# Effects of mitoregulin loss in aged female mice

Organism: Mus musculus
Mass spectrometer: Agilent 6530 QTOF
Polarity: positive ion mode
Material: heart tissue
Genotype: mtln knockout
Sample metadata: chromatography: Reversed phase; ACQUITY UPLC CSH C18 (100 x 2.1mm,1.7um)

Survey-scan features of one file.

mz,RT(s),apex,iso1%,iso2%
288.290,263,8.9e3,22,-
516.333,263,5.5e3,-,-
595.503,263,3.6e3,-,-
464.378,263,2.4e3,-,-
433.346,263,2.0e3,-,-
457.287,264,1.6e4,30,-
558.407,264,1.4e4,39,-
474.314,264,6.3e3,40,-
603.881,264,4.4e3,27,-
767.495,264,4.2e3,-,-
362.302,264,3.5e3,-,-
279.228,264,3.1e3,-,-
854.554,264,3.0e3,-,-
690.934,264,2.1e3,-,-
140.067,264,1.4e4,-,-
804.839,264,7.0e3,138,-
604.132,264,6.3e3,43,-
604.385,264,5.6e3,-,-
524.373,264,5.1e3,-,-
172.882,264,4.6e3,-,-
453.168,264,4.0e3,32,-
274.273,264,3.7e3,-,-
261.139,264,3.3e3,-,-
809.542,264,3.3e3,58,-
613.388,264,3.3e3,54,-
124.087,264,2.6e3,-,-
496.342,264,2.5e3,-,-
525.367,264,2.4e3,-,-
614.390,264,2.2e3,-,-
647.452,264,1.9e3,-,-
437.194,265,1.9e4,30,-
422.324,265,3.9e3,35,-
420.341,265,3.2e3,-,-
1206.752,265,3.0e3,133,-
806.559,265,2.1e3,56,-
467.462,265,1.9e3,-,-
838.555,266,4.5e3,47,-
398.362,266,2.6e3,-,-
316.319,267,1.5e4,23,-
672.647,267,2.8e3,49,-
